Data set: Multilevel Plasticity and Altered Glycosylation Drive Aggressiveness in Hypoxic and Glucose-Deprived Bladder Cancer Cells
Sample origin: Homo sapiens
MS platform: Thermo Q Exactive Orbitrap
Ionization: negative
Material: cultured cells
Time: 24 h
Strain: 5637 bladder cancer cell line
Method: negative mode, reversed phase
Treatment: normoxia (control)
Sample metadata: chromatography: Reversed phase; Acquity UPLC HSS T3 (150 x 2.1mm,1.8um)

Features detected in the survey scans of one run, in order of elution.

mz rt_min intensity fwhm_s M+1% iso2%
161.0451 1.54 1.6e5 10 - -
196.9438 1.54 1.2e5 221 - -
127.8806 1.56 9.3e4 57 - -
188.8529 1.56 7.8e4 25 - -
229.8746 1.58 5.3e5 39 - -
470.2272 1.58 2.6e5 4 - -
231.8715 1.58 1.8e5 44 - -
248.8878 1.58 1.6e5 124 - -
134.9138 1.58 8.3e4 122 - -
218.8959 1.58 7.9e4 20 - -
290.8044 1.58 7.0e4 26 - -
496.9453 1.58 6.7e4 7 - -
270.9130 1.58 6.5e4 24 - -
173.8853 1.58 5.9e4 12 - -
234.9120 1.58 5.0e4 8 - -
317.8021 1.58 4.8e4 8 - -
220.8535 1.60 2.1e5 40 - -
275.8806 1.60 2.1e5 40 - -
264.8827 1.60 2.0e5 39 - -
160.0611 1.60 2.0e5 5 - -
204.8637 1.60 1.1e5 34 - -
195.8976 1.60 7.0e4 13 - -
310.9318 1.60 6.9e4 12 - -
148.9492 1.63 3.6e5 40 - -
163.9409 1.63 1.7e5 65 - -
308.7705 1.63 1.4e5 27 - -
248.9099 1.63 1.4e5 37 - -
378.8461 1.63 9.8e4 25 - -
225.9159 1.63 9.0e4 9 - -
299.8254 1.63 8.6e4 26 - -
375.8449 1.63 8.3e4 27 - -
165.9395 1.63 6.4e4 10 - -
179.9360 1.65 5.7e5 77 - -
225.0020 1.65 4.5e5 10 - -
205.9357 1.65 1.9e5 71 - -
252.9973 1.65 1.8e5 22 - -
306.7735 1.65 1.6e5 26 - -
135.9457 1.65 8.9e4 73 - -
246.8489 1.65 8.8e4 39 - -
235.9452 1.65 7.4e4 10 - -
269.8460 1.65 6.0e4 8 - -
182.8965 1.67 6.1e5 316 - -
301.0575 1.67 4.0e5 4 - -
152.9041 1.67 1.8e5 81 - -
212.9387 1.67 1.6e5 89 - -
281.8556 1.67 1.6e5 37 - -
288.8072 1.67 1.1e5 34 - -
226.9658 1.67 1.0e5 35 - -
277.8777 1.67 9.5e4 34 - -
263.8903 1.67 8.7e4 26 - -
315.8052 1.67 7.6e4 20 - -
302.8266 1.67 6.7e4 9 - -
257.8823 1.67 6.4e4 10 - -
307.7737 1.67 6.1e4 17 - -
129.0185 1.69 1.1e5 41 - -
120.8980 1.69 7.5e4 25 - -
162.8455 1.69 7.5e4 12 - -
261.0559 1.71 6.5e5 4 - -
198.9364 1.71 9.1e4 71 - -
246.9269 1.71 8.9e4 37 - -
206.8607 1.71 7.5e4 33 - -
238.8588 1.74 2.5e5 34 - -
218.9705 1.74 1.7e5 114 - -
232.8591 1.74 1.7e5 27 - -
187.8540 1.74 1.1e5 35 - -
160.8500 1.74 8.2e4 38 - -
325.8634 1.74 7.5e4 25 - -
145.9301 1.74 6.8e4 22 - -
358.9741 1.74 6.6e4 22 - -
161.8753 1.76 4.5e5 141 - -
174.8648 1.76 2.7e5 62 - -
234.8562 1.76 1.1e5 25 - -
316.8245 1.76 9.3e4 26 - -
239.9156 1.76 8.2e4 26 - -
359.8723 1.76 8.0e4 27 - -
138.8595 1.76 6.2e4 24 - -
169.0865 1.76 5.8e4 27 - -
265.0839 1.78 3.5e5 5 - -
144.1105 1.78 5.7e4 20 - -
316.0812 1.80 4.5e5 4 - -
286.0918 1.80 4.3e5 4 - -
235.9266 1.80 4.0e5 60 - -
226.9278 1.80 3.8e5 90 - -
254.0808 1.80 3.1e5 4 - -
308.0005 1.80 2.7e5 5 - -
348.0626 1.80 2.3e5 5 - -
117.0549 1.80 2.0e5 38 - -
88.0394 1.80 2.0e5 7 - -
214.8921 1.80 1.3e5 78 - -
210.8675 1.80 7.2e4 14 - -
187.8693 1.80 6.9e4 34 - -
272.0238 1.82 3.7e5 5 - -
328.1889 1.82 3.6e5 5 - -
243.9185 1.82 8.9e4 22 - -
183.8481 1.82 7.8e4 29 - -
171.0199 1.82 7.0e4 13 - -
257.9136 1.84 7.9e4 18 - -
314.8185 1.84 7.6e4 11 - -
175.8735 1.84 7.1e4 21 - -
314.8294 1.84 6.8e4 9 - -
311.8345 1.84 5.7e4 8 - -
165.9394 1.84 5.4e4 9 - -
224.9211 1.87 2.4e5 73 - -
208.9171 1.87 2.2e5 49 - -
161.9252 1.87 2.0e5 114 - -
306.8601 1.87 1.4e5 72 - -
178.9687 1.87 1.1e5 51 - -
289.7965 1.87 1.1e5 26 - -
262.9220 1.87 9.2e4 51 - -
256.8940 1.87 7.9e4 46 - -
196.9211 1.87 6.8e4 7 - -
189.8491 1.87 6.6e4 22 - -
205.9157 1.87 6.1e4 12 - -
101.9239 1.87 5.6e4 8 - -
100.9525 1.87 5.1e4 9 - -
245.1149 1.89 5.0e5 5 - -
297.8281 1.89 2.8e5 30 - -
227.1042 1.89 2.3e5 4 - -
99.0078 1.89 1.8e5 7 - -
147.0115 1.89 1.7e5 5 - -
266.8861 1.89 9.3e4 27 - -
318.8951 1.89 8.5e4 25 - -
343.8224 1.89 7.8e4 12 - -
437.8151 1.89 7.3e4 18 - -
264.8739 1.89 7.2e4 26 - -
268.8746 1.89 7.1e4 11 - -
254.9766 1.89 5.7e4 8 - -
267.9112 1.91 1.7e5 73 - -
226.9185 1.91 1.6e5 236 - -
240.8559 1.91 1.5e5 37 - -
321.9062 1.91 1.3e5 21 - -
178.9043 1.91 1.2e5 314 - -
211.9082 1.91 1.1e5 75 - -
327.8489 1.91 1.1e5 26 - -
184.9342 1.91 1.1e5 132 - -
309.8611 1.91 8.9e4 27 - -
242.8765 1.91 8.3e4 26 - -
330.8082 1.91 7.7e4 11 - -
166.8913 1.91 7.0e4 12 - -
376.8143 1.91 6.3e4 11 - -
305.9273 1.91 6.2e4 9 - -
187.9418 1.91 6.2e4 29 - -
154.9469 1.91 5.5e4 5 - -
178.9647 1.93 8.2e4 16 - -
293.9052 1.93 7.8e4 12 - -
236.9689 1.93 7.8e4 11 - -
247.8729 1.93 7.7e4 17 - -
317.8230 1.93 5.9e4 8 - -
784.1531 1.95 2.0e5 8 - -
372.9891 1.95 5.4e4 10 - -
349.0140 1.98 4.6e5 4 - -
333.0416 1.98 2.3e5 4 - -
134.0465 1.98 2.3e5 7 - -
255.9920 2.00 6.4e5 4 - -
268.0181 2.00 6.1e5 4 - -
312.0142 2.00 5.2e5 4 - -
134.9872 2.00 4.6e5 196 - -
411.9518 2.00 3.6e5 4 - -
344.9816 2.00 3.4e5 4 - -
473.9222 2.00 3.4e5 5 - -
319.9598 2.00 3.0e5 4 - -
341.9687 2.00 2.9e5 4 - -
395.9352 2.00 2.7e5 4 - -
326.9060 2.00 2.3e5 8 - -
457.9500 2.00 1.3e5 5 - -
392.9378 2.00 1.2e5 7 - -
187.0609 2.00 9.2e4 7 - -
259.1307 2.02 1.4e5 7 - -
134.8744 2.02 1.1e5 110 - -
162.9823 2.02 8.5e4 62 - -
226.8623 2.02 8.1e4 72 - -
113.9881 2.02 7.7e4 34 - -
246.9658 2.04 2.0e5 62 - -
222.8302 2.04 6.1e4 8 - -
121.9059 2.04 5.5e4 10 - -
285.9095 2.06 1.4e5 80 - -
295.9062 2.06 8.2e4 30 - -
179.8414 2.06 5.9e4 7 - -
176.0384 2.08 3.5e5 4 - -
257.9134 2.13 7.3e4 16 - -
375.8448 2.13 6.9e4 25 - -
248.9097 2.13 6.3e4 11 - -
205.9158 2.13 6.2e4 21 - -
149.0272 2.15 2.8e5 5 - -
243.9183 2.15 8.0e4 36 - -
311.8342 2.15 7.4e4 38 - -
172.1420 2.15 6.1e4 22 - -
291.8847 2.17 3.5e5 102 - -
299.8253 2.17 7.9e4 49 - -
315.8055 2.17 6.4e4 17 - -
172.0976 2.19 6.5e5 4 - -
262.9219 2.19 1.0e5 37 - -
316.8152 2.19 5.3e4 12 - -
122.9871 2.22 1.8e5 203 - -
289.8864 2.22 8.4e4 89 - -
464.8236 2.22 5.5e4 13 - -
196.8850 2.24 3.7e5 236 - -
87.9243 2.24 1.7e5 288 - -
195.8882 2.24 6.3e4 14 - -
372.9892 2.24 6.3e4 9 - -
